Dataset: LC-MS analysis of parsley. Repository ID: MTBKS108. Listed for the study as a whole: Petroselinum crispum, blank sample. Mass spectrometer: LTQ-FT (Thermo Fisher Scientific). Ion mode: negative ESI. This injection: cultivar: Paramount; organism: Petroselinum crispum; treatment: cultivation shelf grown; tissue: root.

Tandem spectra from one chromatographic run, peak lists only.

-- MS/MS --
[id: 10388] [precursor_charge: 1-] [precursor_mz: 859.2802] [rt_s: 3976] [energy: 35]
|ProductMz|Int.|
|:---|:---|
|727.2275|1000|

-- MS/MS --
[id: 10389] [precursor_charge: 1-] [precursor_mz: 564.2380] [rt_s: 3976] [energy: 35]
|ProductMz|Int.|
|:---|:---|
|269.0757|364|
|270.1206|386|
|272.1136|194|
|306.1126|297|
|432.2997|177|
|442.4434|188|
|468.3324|184|
|486.3634|1000|
|502.1080|130|
|520.3491|633|

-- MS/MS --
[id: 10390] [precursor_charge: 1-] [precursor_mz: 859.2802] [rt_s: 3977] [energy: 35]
|ProductMz|Int.|
|:---|:---|
|727.2639|1000|
|728.2548|372|

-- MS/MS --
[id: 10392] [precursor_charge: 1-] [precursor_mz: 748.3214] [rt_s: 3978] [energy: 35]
|ProductMz|Int.|
|:---|:---|
|256.1660|148|
|325.2346|51|
|359.1939|37|
|436.2242|84|
|454.2071|244|
|470.2671|174|
|488.2083|740|
|506.2647|1000|
|704.3979|275|
|730.3660|121|

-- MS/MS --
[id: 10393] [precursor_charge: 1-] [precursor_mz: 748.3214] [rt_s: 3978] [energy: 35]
|ProductMz|Int.|
|:---|:---|
|256.1129|187|
|454.3290|284|
|455.1867|197|
|471.3082|143|
|488.2051|662|
|489.1780|705|
|506.2378|747|
|507.2562|1000|
|705.5390|477|
|731.2284|318|

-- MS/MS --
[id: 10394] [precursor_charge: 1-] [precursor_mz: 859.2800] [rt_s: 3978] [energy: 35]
|ProductMz|Int.|
|:---|:---|
|727.2669|1000|

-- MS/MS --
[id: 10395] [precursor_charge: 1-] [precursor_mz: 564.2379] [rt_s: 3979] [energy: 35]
|ProductMz|Int.|
|:---|:---|
|269.1744|189|
|270.1472|363|
|304.2078|115|
|306.2717|238|
|411.1815|110|
|442.3569|277|
|468.2901|170|
|486.2747|1000|
|520.2849|582|
|546.3668|129|

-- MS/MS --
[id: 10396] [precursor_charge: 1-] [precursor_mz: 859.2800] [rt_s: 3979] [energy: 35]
|ProductMz|Int.|
|:---|:---|
|727.2870|987|
|728.2914|1000|

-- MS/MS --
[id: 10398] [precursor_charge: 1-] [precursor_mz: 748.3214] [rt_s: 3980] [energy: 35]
|ProductMz|Int.|
|:---|:---|
|238.1075|54|
|256.1118|150|
|325.0728|62|
|436.2048|122|
|454.3123|193|
|470.1823|117|
|488.1836|730|
|506.2616|1000|
|704.4582|276|
|730.2830|111|

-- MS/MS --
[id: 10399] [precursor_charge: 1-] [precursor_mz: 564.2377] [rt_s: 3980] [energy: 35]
|ProductMz|Int.|
|:---|:---|
|269.1434|249|
|270.1791|365|
|304.1642|129|
|306.1336|242|
|411.3374|153|
|442.3754|281|
|468.4011|237|
|486.3583|1000|
|502.3581|133|
|520.2403|784|

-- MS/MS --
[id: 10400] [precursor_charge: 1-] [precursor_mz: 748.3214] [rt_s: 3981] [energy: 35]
|ProductMz|Int.|
|:---|:---|
|256.0754|182|
|454.1880|267|
|455.2906|227|
|471.2704|154|
|488.1894|633|
|489.2715|648|
|506.2854|715|
|507.2842|1000|
|705.5695|430|
|731.5346|193|

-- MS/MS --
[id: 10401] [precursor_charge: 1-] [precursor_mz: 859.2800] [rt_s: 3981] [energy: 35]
|ProductMz|Int.|
|:---|:---|
|551.3136|23|
|727.2552|1000|

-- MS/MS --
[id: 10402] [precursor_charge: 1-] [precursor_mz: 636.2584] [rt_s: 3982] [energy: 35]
|ProductMz|Int.|
|:---|:---|
|526.4037|68|
|560.3077|289|
|586.3924|106|
|592.3193|34|
|604.2415|1000|
|618.3253|39|

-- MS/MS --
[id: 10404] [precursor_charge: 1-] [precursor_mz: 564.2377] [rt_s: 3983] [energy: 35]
|ProductMz|Int.|
|:---|:---|
|269.1185|162|
|270.1458|307|
|304.1450|136|
|306.0687|343|
|411.4131|86|
|442.3833|286|
|468.3433|214|
|486.2526|1000|
|520.2737|667|
|546.3077|93|

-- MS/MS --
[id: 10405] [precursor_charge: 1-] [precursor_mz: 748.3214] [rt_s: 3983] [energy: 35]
|ProductMz|Int.|
|:---|:---|
|256.1510|139|
|325.2073|61|
|436.1449|66|
|444.2964|54|
|454.2784|136|
|470.2710|107|
|488.2045|544|
|506.2368|1000|
|704.3587|200|
|730.2991|112|

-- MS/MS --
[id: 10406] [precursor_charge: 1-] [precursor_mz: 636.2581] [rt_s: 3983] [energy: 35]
|ProductMz|Int.|
|:---|:---|
|526.2864|59|
|560.3701|311|
|586.3555|86|
|592.3563|30|
|604.2316|1000|
|618.3904|42|

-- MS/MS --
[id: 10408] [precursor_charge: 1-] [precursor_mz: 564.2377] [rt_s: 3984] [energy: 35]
|ProductMz|Int.|
|:---|:---|
|269.1376|162|
|270.2343|133|
|271.2539|144|
|306.1644|209|
|443.4613|271|
|469.3550|366|
|487.3795|1000|
|520.8076|174|
|521.4438|430|
|547.5156|267|

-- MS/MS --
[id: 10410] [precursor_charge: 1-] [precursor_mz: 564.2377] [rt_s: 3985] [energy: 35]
|ProductMz|Int.|
|:---|:---|
|269.0858|390|
|270.1154|375|
|272.2809|122|
|306.0492|339|
|411.2899|139|
|442.2868|249|
|468.2960|154|
|486.3541|1000|
|520.3098|692|
|546.3192|143|

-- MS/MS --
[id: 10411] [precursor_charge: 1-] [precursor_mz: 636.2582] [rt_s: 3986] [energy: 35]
|ProductMz|Int.|
|:---|:---|
|526.2655|67|
|560.3054|266|
|586.3070|93|
|592.3792|32|
|604.2245|1000|
|618.3416|59|

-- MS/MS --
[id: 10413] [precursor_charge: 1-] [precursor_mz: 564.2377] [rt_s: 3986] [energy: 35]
|ProductMz|Int.|
|:---|:---|
|234.8515|227|
|304.9717|166|
|306.1504|148|
|307.1212|174|
|443.2545|193|
|468.8615|292|
|469.4682|541|
|487.3187|1000|
|521.3215|612|
|547.2072|351|

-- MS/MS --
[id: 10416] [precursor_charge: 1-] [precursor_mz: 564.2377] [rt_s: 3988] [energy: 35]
|ProductMz|Int.|
|:---|:---|
|269.0753|401|
|270.1100|487|
|304.1283|282|
|306.0949|498|
|424.3960|200|
|442.5211|311|
|468.4460|415|
|486.3140|1000|
|520.2938|998|
|546.1422|224|

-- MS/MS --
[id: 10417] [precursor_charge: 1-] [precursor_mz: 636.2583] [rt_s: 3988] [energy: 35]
|ProductMz|Int.|
|:---|:---|
|508.3155|26|
|526.3623|62|
|560.2557|295|
|586.3549|80|
|592.2709|33|
|604.2197|1000|
|618.3373|35|

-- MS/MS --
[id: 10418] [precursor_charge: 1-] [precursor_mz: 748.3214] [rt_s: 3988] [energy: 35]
|ProductMz|Int.|
|:---|:---|
|256.0836|156|
|325.2150|53|
|359.3013|68|
|436.1451|123|
|454.2726|144|
|470.2747|192|
|488.2851|652|
|506.2970|1000|
|704.3231|181|
|730.3189|131|

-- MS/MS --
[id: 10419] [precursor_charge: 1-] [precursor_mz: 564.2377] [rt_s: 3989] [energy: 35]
|ProductMz|Int.|
|:---|:---|
|269.9401|190|
|271.1584|325|
|273.1741|104|
|412.0538|115|
|443.3766|224|
|469.4689|917|
|487.2759|792|
|519.6680|175|
|521.2369|1000|
|547.2444|676|

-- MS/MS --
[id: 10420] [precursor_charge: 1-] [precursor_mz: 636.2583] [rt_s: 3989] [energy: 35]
|ProductMz|Int.|
|:---|:---|
|465.3392|37|
|483.3616|22|
|527.4081|46|
|560.4116|75|
|561.3792|259|
|587.3534|93|
|593.4194|36|
|604.3458|198|
|605.2838|1000|
|619.2318|53|

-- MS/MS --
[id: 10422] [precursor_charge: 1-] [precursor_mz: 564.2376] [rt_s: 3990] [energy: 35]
|ProductMz|Int.|
|:---|:---|
|269.1602|506|
|270.2115|663|
|272.1306|152|
|304.0968|303|
|306.1107|553|
|468.3588|131|
|486.3575|1000|
|502.3920|185|
|520.3128|746|
|546.2715|144|

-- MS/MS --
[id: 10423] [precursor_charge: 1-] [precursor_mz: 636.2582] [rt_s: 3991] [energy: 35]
|ProductMz|Int.|
|:---|:---|
|526.3722|56|
|560.3105|300|
|586.4048|98|
|592.2741|35|
|604.2062|1000|
|618.3474|41|

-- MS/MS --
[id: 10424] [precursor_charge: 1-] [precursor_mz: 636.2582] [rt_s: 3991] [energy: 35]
|ProductMz|Int.|
|:---|:---|
|465.3694|32|
|526.4208|24|
|527.3088|67|
|560.4673|123|
|561.4250|251|
|587.3780|97|
|593.2917|24|
|604.2314|314|
|605.2232|1000|
|619.3961|53|

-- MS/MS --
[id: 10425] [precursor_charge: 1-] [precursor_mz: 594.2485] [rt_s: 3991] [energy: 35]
|ProductMz|Int.|
|:---|:---|
|179.0764|72|
|210.1330|92|
|254.1287|420|
|272.1575|1000|
|306.2589|57|
|321.2302|986|
|465.2535|169|
|544.4370|50|
|575.6744|180|
|576.3609|351|

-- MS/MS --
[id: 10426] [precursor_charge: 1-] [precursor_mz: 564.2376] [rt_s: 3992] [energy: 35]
|ProductMz|Int.|
|:---|:---|
|253.0771|206|
|269.0892|172|
|270.0255|178|
|304.1285|284|
|305.1901|160|
|306.1707|380|
|469.3044|1000|
|487.2318|621|
|521.1834|816|
|547.3759|354|

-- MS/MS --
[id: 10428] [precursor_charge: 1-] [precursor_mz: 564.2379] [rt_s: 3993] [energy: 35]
|ProductMz|Int.|
|:---|:---|
|269.0409|392|
|270.1459|1000|
|304.0993|598|
|306.1783|653|
|322.1500|331|
|432.2687|464|
|442.2865|389|
|486.2464|876|
|520.3221|879|
|546.0826|249|

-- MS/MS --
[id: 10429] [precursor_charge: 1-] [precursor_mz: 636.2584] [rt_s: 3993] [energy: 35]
|ProductMz|Int.|
|:---|:---|
|508.3332|26|
|526.3749|38|
|560.3646|284|
|586.4175|83|
|592.3559|28|
|604.2192|1000|
|618.3735|30|

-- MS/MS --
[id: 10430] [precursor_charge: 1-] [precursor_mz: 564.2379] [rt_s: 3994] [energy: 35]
|ProductMz|Int.|
|:---|:---|
|268.9865|352|
|271.0740|281|
|304.1877|285|
|306.1527|428|
|307.2931|306|
|469.4922|1000|
|487.2591|420|
|503.2996|300|
|521.2591|836|
|547.2640|419|

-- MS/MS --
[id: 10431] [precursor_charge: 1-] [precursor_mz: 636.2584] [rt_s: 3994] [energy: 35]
|ProductMz|Int.|
|:---|:---|
|465.3501|52|
|527.3055|52|
|560.4630|63|
|561.3754|228|
|586.8223|26|
|587.4600|114|
|593.2867|28|
|604.4319|139|
|605.2703|1000|
|619.2881|47|

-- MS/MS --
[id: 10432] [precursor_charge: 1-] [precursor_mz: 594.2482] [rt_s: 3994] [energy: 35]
|ProductMz|Int.|
|:---|:---|
|179.0809|96|
|254.1551|323|
|272.1355|708|
|306.2171|63|
|321.3122|1000|
|372.3402|94|
|465.2288|85|
|518.3480|87|
|575.1946|51|
|576.2687|414|

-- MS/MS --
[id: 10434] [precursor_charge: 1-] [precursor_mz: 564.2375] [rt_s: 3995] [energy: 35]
|ProductMz|Int.|
|:---|:---|
|269.0742|741|
|270.1429|1000|
|304.1462|391|
|306.1367|480|
|322.0353|126|
|432.2263|224|
|468.2601|247|
|486.3052|434|
|520.3205|479|
|546.3663|262|

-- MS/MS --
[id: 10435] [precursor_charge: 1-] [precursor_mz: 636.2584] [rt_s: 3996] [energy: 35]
|ProductMz|Int.|
|:---|:---|
|526.3460|54|
|560.3788|286|
|586.3875|103|
|592.3492|51|
|604.2068|1000|
|618.2892|41|

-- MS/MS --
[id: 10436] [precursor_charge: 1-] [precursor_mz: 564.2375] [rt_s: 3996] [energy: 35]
|ProductMz|Int.|
|:---|:---|
|269.2255|401|
|271.1781|288|
|304.1048|437|
|306.1952|294|
|307.2975|689|
|469.3511|1000|
|487.5263|442|
|521.4161|622|
|545.3824|256|
|547.3058|725|

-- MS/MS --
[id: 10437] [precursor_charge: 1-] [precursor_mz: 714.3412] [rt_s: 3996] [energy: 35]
|ProductMz|Int.|
|:---|:---|
|210.2006|46|
|254.1617|290|
|272.1698|715|
|288.0747|210|
|305.1355|68|
|306.1668|996|
|441.3766|1000|
|454.1304|57|
|652.5285|45|
|696.2739|191|

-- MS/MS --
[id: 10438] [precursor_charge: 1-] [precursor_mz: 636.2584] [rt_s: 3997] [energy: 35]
|ProductMz|Int.|
|:---|:---|
|465.3737|69|
|483.2296|25|
|527.3666|66|
|560.2371|26|
|561.3639|311|
|587.3646|106|
|593.3337|41|
|604.6130|143|
|605.2482|1000|
|619.3416|76|

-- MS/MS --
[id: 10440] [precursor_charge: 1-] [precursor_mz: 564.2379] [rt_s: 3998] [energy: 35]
|ProductMz|Int.|
|:---|:---|
|254.2067|287|
|269.1578|909|
|270.0909|1000|
|304.1895|435|
|306.1312|847|
|322.1230|167|
|432.1434|366|
|442.4776|286|
|486.3070|291|
|520.3067|631|

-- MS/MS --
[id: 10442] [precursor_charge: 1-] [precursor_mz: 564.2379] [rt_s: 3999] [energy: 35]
|ProductMz|Int.|
|:---|:---|
|269.1395|310|
|271.1625|285|
|304.2956|212|
|307.3201|186|
|436.7952|203|
|469.3649|1000|
|487.3299|263|
|519.3008|221|
|521.2078|648|
|547.4636|277|

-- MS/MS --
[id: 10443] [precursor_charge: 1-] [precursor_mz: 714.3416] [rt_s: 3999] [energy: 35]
|ProductMz|Int.|
|:---|:---|
|210.1043|56|
|254.2206|253|
|272.1461|452|
|288.1568|302|
|306.0673|853|
|441.3634|1000|
|585.3467|59|
|652.3671|43|
|670.1890|128|
|696.4213|184|

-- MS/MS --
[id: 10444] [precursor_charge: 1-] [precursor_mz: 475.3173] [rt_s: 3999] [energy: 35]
|ProductMz|Int.|
|:---|:---|
|316.3040|138|
|387.4366|139|
|401.2459|234|
|410.7848|135|
|429.1994|791|
|431.2334|1000|
|440.1801|536|
|451.4332|152|
|456.9046|319|
|458.1414|618|

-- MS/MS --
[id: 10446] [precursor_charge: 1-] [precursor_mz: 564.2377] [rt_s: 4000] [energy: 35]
|ProductMz|Int.|
|:---|:---|
|269.1133|812|
|270.1924|935|
|272.1365|219|
|304.0857|904|
|306.0509|976|
|322.0463|342|
|432.3217|380|
|486.3810|202|
|520.3810|1000|
|546.2409|407|

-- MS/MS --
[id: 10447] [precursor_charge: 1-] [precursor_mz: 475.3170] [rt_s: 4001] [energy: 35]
|ProductMz|Int.|
|:---|:---|
|213.0218|329|
|355.2832|221|
|415.1560|195|
|429.4055|468|
|431.3022|1000|
|433.8695|192|
|440.1387|266|
|455.0661|296|
|457.1474|457|
|457.9052|443|

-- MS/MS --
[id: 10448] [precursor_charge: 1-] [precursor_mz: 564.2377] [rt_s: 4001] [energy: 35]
|ProductMz|Int.|
|:---|:---|
|269.1150|486|
|270.1290|384|
|271.2258|142|
|304.0985|201|
|306.2600|234|
|307.1672|306|
|469.3272|1000|
|518.8005|166|
|521.1912|593|
|547.3925|268|

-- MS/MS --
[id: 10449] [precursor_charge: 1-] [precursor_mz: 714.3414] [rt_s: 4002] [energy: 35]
|ProductMz|Int.|
|:---|:---|
|254.1427|247|
|272.0823|592|
|288.1547|165|
|306.1108|1000|
|438.3844|72|
|441.3918|876|
|539.2253|61|
|628.2921|96|
|652.4631|89|
|696.4709|89|

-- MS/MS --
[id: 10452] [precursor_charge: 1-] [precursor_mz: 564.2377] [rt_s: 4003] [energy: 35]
|ProductMz|Int.|
|:---|:---|
|254.1453|218|
|269.1437|863|
|270.1896|936|
|272.1530|168|
|304.1898|676|
|306.2195|1000|
|322.0998|298|
|486.3447|257|
|520.2308|677|
|546.3276|363|

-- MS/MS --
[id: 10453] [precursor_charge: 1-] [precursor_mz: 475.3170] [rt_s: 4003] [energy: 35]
|ProductMz|Int.|
|:---|:---|
|311.1122|145|
|377.0946|135|
|385.0614|152|
|403.1035|255|
|429.1935|1000|
|429.9004|128|
|431.3409|443|
|439.1652|141|
|452.4584|166|
|460.3118|157|

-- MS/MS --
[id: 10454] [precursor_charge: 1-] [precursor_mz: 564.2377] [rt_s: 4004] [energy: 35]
|ProductMz|Int.|
|:---|:---|
|269.1088|341|
|269.9995|305|
|271.0897|376|
|304.2065|327|
|305.2340|251|
|306.2109|397|
|469.3686|1000|
|487.3099|230|
|521.3359|852|
|547.2925|632|

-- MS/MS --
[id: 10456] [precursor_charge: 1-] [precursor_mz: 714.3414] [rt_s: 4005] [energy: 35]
|ProductMz|Int.|
|:---|:---|
|210.0543|50|
|254.1070|322|
|272.1033|710|
|288.0464|153|
|306.0910|1000|
|441.4026|880|
|539.4875|76|
|651.3961|56|
|670.2997|107|
|696.2177|129|

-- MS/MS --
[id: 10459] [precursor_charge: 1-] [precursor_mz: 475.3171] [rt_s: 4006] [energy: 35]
|ProductMz|Int.|
|:---|:---|
|194.9411|128|
|322.2558|112|
|387.2447|111|
|401.1383|105|
|403.3262|139|
|429.3670|787|
|431.1881|1000|
|440.1933|209|
|456.9981|136|
|457.9720|311|

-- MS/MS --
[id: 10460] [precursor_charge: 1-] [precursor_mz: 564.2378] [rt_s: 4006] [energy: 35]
|ProductMz|Int.|
|:---|:---|
|270.1169|273|
|271.1508|194|
|305.1120|181|
|306.0260|325|
|432.2095|154|
|433.1624|278|
|469.3421|1000|
|521.2991|521|
|531.9510|146|
|547.4383|144|

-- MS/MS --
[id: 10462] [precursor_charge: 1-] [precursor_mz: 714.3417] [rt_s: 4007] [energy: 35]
|ProductMz|Int.|
|:---|:---|
|254.1842|385|
|272.1825|810|
|288.1433|250|
|306.1517|795|
|441.4085|1000|
|585.8912|219|
|669.6220|171|
|684.7488|64|
|692.2817|68|
|696.0977|424|

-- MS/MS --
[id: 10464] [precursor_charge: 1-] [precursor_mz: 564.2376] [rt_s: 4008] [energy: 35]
|ProductMz|Int.|
|:---|:---|
|269.0982|781|
|270.1306|1000|
|304.0963|760|
|306.1850|646|
|322.2003|233|
|432.3876|207|
|469.4304|257|
|486.1770|187|
|502.3810|170|
|520.3050|648|

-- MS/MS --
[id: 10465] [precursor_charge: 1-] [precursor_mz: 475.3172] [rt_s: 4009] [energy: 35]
|ProductMz|Int.|
|:---|:---|
|271.2693|225|
|386.9832|299|
|404.3299|182|
|429.1970|1000|
|430.4432|228|
|431.4428|359|
|440.4149|236|
|447.2373|311|
|457.2771|218|
|457.9553|297|

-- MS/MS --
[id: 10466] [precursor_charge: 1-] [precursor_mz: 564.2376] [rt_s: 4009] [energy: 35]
|ProductMz|Int.|
|:---|:---|
|269.2816|445|
|270.2167|476|
|304.0500|538|
|305.1614|234|
|306.0657|221|
|469.2983|1000|
|521.2953|855|
|527.5044|420|
|545.4669|234|
|547.3127|920|

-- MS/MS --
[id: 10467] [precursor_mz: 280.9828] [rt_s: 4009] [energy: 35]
|ProductMz|Int.|
|:---|:---|
|192.9256|86|
|197.9007|79|
|218.0316|77|
|235.0510|710|
|237.1330|309|
|237.9073|76|
|253.2022|142|
|263.0508|1000|
|264.9854|642|
|277.2329|165|

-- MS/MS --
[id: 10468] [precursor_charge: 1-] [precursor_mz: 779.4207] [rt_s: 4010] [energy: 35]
|ProductMz|Int.|
|:---|:---|
|471.3646|78|
|585.4933|1000|
|629.4357|694|

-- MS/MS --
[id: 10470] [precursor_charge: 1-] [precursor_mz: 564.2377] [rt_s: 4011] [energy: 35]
|ProductMz|Int.|
|:---|:---|
|269.1070|707|
|270.1459|1000|
|272.1674|117|
|304.1718|630|
|306.1772|632|
|322.1324|207|
|431.1986|178|
|432.1574|345|
|520.3654|306|
|546.1934|394|

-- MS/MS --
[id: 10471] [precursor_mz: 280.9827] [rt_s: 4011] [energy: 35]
|ProductMz|Int.|
|:---|:---|
|96.9170|111|
|130.9003|115|
|193.0968|388|
|209.2582|106|
|218.0414|127|
|235.0277|626|
|237.1428|736|
|244.7931|232|
|263.0476|966|
|265.0115|1000|

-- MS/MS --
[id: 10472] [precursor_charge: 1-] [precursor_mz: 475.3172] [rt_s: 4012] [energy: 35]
|ProductMz|Int.|
|:---|:---|
|227.1616|309|
|385.1860|258|
|387.3828|291|
|391.0520|340|
|410.4358|198|
|429.3811|706|
|431.1585|1000|
|439.0648|262|
|457.0443|941|
|457.7804|271|

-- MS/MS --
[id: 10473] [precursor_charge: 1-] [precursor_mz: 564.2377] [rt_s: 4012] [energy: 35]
|ProductMz|Int.|
|:---|:---|
|269.0626|775|
|270.1412|564|
|271.0334|427|
|306.0464|723|
|307.0130|394|
|469.3442|722|
|519.2789|808|
|521.2512|1000|
|545.3813|466|
|547.3670|613|

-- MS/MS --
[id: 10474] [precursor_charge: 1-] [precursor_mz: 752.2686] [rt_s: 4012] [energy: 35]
|ProductMz|Int.|
|:---|:---|
|240.1831|148|
|274.1971|373|
|318.0429|269|
|576.2961|64|
|590.4317|232|
|634.3058|267|
|672.3948|69|
|690.3380|503|
|708.2216|767|
|734.0690|1000|

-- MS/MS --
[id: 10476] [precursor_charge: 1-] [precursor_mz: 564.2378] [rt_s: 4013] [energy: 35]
|ProductMz|Int.|
|:---|:---|
|254.1327|163|
|269.1014|930|
|270.1690|1000|
|288.2492|153|
|304.0843|617|
|306.1552|788|
|432.2616|365|
|520.2510|360|
|542.3475|143|
|546.3934|176|

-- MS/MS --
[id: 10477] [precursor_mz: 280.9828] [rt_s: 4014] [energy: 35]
|ProductMz|Int.|
|:---|:---|
|96.9837|152|
|163.1706|189|
|175.0847|118|
|221.1808|434|
|234.9908|1000|
|236.9778|635|
|253.1517|150|
|260.8793|160|
|263.1958|745|
|265.1752|814|

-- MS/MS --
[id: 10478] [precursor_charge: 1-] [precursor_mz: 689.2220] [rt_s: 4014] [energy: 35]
|ProductMz|Int.|
|:---|:---|
|408.9903|483|
|413.2471|556|
|426.9330|621|
|547.3589|687|
|560.3706|571|
|643.1409|666|
|644.4337|688|
|645.4785|882|
|671.2563|659|
|676.0797|1000|

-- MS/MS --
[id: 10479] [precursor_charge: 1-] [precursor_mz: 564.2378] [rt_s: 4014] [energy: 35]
|ProductMz|Int.|
|:---|:---|
|304.2756|241|
|305.2358|191|
|306.0770|182|
|322.0381|349|
|323.1208|230|
|433.2151|317|
|469.3531|1000|
|519.3898|162|
|521.1965|728|
|547.3861|385|

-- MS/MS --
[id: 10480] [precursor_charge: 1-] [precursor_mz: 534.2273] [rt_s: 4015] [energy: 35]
|ProductMz|Int.|
|:---|:---|
|254.1682|670|
|288.1468|425|
|306.2054|1000|
|339.8836|234|
|386.7457|170|
|438.3656|220|
|490.2673|213|
|496.2393|271|
|500.0379|163|
|516.2214|340|

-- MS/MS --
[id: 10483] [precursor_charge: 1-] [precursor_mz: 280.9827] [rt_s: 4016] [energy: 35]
|ProductMz|Int.|
|:---|:---|
|125.0854|88|
|177.0317|88|
|192.9484|197|
|196.9132|85|
|219.0269|109|
|234.9580|246|
|237.0840|1000|
|238.1764|271|
|263.0682|699|
|265.1748|709|

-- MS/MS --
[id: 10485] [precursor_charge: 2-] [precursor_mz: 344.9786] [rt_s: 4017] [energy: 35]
|ProductMz|Int.|
|:---|:---|
|281.0097|1000|
|327.3205|33|

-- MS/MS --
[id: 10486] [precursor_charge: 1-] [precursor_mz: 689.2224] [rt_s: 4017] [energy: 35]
|ProductMz|Int.|
|:---|:---|
|503.3822|471|
|526.1334|391|
|561.2571|537|
|581.0960|606|
|601.1764|410|
|642.9894|947|
|644.9755|1000|
|653.1041|507|
|657.0684|448|
|671.1431|504|

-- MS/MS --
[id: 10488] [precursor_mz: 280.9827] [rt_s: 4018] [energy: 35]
|ProductMz|Int.|
|:---|:---|
|101.0421|107|
|209.0787|179|
|223.1007|144|
|224.9800|224|
|235.1534|750|
|237.2390|1000|
|241.1472|343|
|263.2584|219|
|265.3116|535|
|266.2690|104|

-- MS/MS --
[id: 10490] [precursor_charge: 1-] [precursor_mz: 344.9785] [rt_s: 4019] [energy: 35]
|ProductMz|Int.|
|:---|:---|
|280.9855|1000|

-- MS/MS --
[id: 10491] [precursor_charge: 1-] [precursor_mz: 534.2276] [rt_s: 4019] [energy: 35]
|ProductMz|Int.|
|:---|:---|
|254.0998|363|
|288.0719|261|
|306.1712|1000|
|336.0743|104|
|438.2824|226|
|490.2953|354|
|496.2050|253|
|498.1807|547|
|500.2936|281|
|516.2516|277|

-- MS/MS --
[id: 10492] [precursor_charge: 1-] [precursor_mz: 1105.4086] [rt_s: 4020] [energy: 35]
|ProductMz|Int.|
|:---|:---|
|713.4615|84|
|861.4095|97|
|891.4343|146|
|909.3604|1000|
|911.2753|30|
|963.3468|90|
|1039.0874|23|
|1057.3645|120|
|1069.2797|36|
|1087.2838|203|

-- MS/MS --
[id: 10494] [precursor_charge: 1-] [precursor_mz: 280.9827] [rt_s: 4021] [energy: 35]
|ProductMz|Int.|
|:---|:---|
|130.9612|421|
|193.0716|419|
|196.9461|745|
|201.1118|440|
|234.9958|595|
|238.1514|825|
|263.0682|949|
|263.7325|290|
|265.0531|1000|
|267.1517|689|

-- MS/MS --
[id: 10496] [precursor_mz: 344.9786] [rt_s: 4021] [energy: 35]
|ProductMz|Int.|
|:---|:---|
|281.0746|1000|
|327.3066|24|

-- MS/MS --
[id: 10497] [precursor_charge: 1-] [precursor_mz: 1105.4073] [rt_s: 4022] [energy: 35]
|ProductMz|Int.|
|:---|:---|
|713.3282|95|
|767.3813|31|
|861.4681|103|
|891.2961|158|
|909.3105|1000|
|911.2712|34|
|963.3457|109|
|1057.3323|136|
|1085.9873|29|
|1087.3185|274|

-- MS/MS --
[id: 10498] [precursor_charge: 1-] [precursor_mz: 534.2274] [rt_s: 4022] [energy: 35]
|ProductMz|Int.|
|:---|:---|
|254.0374|271|
|272.2921|107|
|288.1635|646|
|306.0405|529|
|438.5038|121|
|485.5917|252|
|490.3607|1000|
|497.9926|497|
|500.2764|246|
|516.4933|315|

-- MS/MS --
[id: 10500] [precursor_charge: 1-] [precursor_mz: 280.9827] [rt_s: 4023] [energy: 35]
|ProductMz|Int.|
|:---|:---|
|97.0072|61|
|131.0417|221|
|193.0543|82|
|207.1034|70|
|220.9657|61|
|234.9370|587|
|236.9638|1000|
|263.0799|440|
|265.0795|509|
|272.7193|61|

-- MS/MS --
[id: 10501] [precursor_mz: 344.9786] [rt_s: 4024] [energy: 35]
|ProductMz|Int.|
|:---|:---|
|281.0097|1000|

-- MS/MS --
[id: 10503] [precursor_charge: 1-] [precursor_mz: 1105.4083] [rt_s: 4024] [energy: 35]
|ProductMz|Int.|
|:---|:---|
|713.3900|78|
|861.3685|86|
|891.4811|99|
|893.3656|25|
|909.3760|1000|
|911.3408|34|
|923.1824|32|
|963.3414|119|
|1057.4080|174|
|1087.3809|228|

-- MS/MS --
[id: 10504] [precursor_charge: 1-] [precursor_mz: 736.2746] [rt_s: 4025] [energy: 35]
|ProductMz|Int.|
|:---|:---|
|434.3898|28|
|542.3394|60|
|560.3557|732|
|574.4420|212|
|602.1887|28|
|660.2817|1000|
|692.3492|735|
|704.3725|27|
|718.2584|625|

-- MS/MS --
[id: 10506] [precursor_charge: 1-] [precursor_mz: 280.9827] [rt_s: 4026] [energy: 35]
|ProductMz|Int.|
|:---|:---|
|118.8882|302|
|127.0697|114|
|130.9453|170|
|232.1909|77|
|235.0757|1000|
|236.9921|885|
|252.9172|81|
|263.1570|633|
|265.0763|474|
|277.2497|96|

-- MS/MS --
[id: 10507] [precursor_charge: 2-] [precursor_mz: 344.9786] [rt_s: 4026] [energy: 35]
|ProductMz|Int.|
|:---|:---|
|280.9611|1000|

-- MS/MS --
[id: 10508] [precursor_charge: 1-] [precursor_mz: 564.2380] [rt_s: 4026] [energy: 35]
|ProductMz|Int.|
|:---|:---|
|254.2108|141|
|269.0978|767|
|270.0757|1000|
|272.0868|138|
|304.0956|275|
|306.2050|766|
|322.0028|292|
|432.2791|288|
|444.3116|123|
|520.5134|250|

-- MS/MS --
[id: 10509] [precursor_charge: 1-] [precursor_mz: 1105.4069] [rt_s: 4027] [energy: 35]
|ProductMz|Int.|
|:---|:---|
|713.3204|61|
|767.2855|45|
|861.4948|73|
|891.4373|128|
|909.3303|1000|
|929.3219|50|
|963.2212|98|
|1057.2734|138|
|1069.3398|42|
|1087.4304|233|

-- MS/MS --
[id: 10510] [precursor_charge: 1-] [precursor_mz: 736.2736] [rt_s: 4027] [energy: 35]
|ProductMz|Int.|
|:---|:---|
|434.2225|24|
|542.2180|57|
|560.2709|737|
|574.3802|164|
|600.1583|24|
|660.2940|1000|
|692.2823|856|
|704.2204|39|
|718.2691|656|

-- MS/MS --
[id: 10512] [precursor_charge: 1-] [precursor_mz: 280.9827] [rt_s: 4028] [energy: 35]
|ProductMz|Int.|
|:---|:---|
|195.1494|68|
|208.1020|54|
|218.0112|266|
|225.2792|144|
|235.0466|745|
|236.9816|1000|
|252.9305|292|
|261.2770|91|
|263.2905|381|
|265.1443|499|

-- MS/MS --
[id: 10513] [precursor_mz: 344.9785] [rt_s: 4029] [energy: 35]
|ProductMz|Int.|
|:---|:---|
|280.9926|1000|

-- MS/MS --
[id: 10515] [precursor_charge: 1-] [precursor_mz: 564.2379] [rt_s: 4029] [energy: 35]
|ProductMz|Int.|
|:---|:---|
|269.1088|1000|
|270.1779|849|
|271.0641|160|
|304.2115|233|
|306.0515|785|
|432.2781|322|
|518.0303|159|
|520.4146|280|
|527.7092|186|
|546.2773|390|

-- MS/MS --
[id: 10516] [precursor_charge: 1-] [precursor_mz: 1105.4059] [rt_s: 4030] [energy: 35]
|ProductMz|Int.|
|:---|:---|
|713.4332|86|
|733.2693|40|
|767.3710|60|
|861.4290|70|
|891.2822|130|
|909.2933|1000|
|929.2760|50|
|963.1649|71|
|1057.3826|155|
|1087.3655|232|

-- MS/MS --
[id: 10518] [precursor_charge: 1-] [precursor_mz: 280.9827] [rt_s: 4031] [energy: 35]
|ProductMz|Int.|
|:---|:---|
|144.1218|83|
|152.1329|73|
|178.8576|235|
|205.0576|191|
|234.9430|825|
|237.1505|721|
|263.1411|1000|

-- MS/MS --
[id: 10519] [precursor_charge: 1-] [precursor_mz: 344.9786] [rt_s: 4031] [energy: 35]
|ProductMz|Int.|
|:---|:---|
|281.0251|1000|

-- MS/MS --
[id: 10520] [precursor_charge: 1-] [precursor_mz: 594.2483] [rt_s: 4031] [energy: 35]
|ProductMz|Int.|
|:---|:---|
|254.1767|139|
|272.1619|578|
|289.2712|54|
|321.2082|1000|
|518.1778|46|
|550.4258|36|
|576.1993|210|

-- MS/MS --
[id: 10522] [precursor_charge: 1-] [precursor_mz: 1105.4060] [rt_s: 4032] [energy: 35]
|ProductMz|Int.|
|:---|:---|
|713.2966|51|
|733.2636|28|
|861.3989|82|
|891.3582|96|
|909.3901|1000|
|911.3423|48|
|963.3821|88|
|1057.4550|174|
|1069.3879|46|
|1087.3131|295|

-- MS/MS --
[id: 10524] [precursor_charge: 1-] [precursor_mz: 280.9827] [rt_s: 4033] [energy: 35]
|ProductMz|Int.|
|:---|:---|
|130.8995|541|
|192.7959|213|
|193.9694|254|
|217.9170|232|
|218.8171|997|
|234.8470|443|
|237.1821|264|
|251.2730|244|
|263.1630|1000|
|277.1706|323|

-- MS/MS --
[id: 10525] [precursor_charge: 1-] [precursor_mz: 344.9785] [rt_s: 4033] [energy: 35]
|ProductMz|Int.|
|:---|:---|
|280.9636|1000|
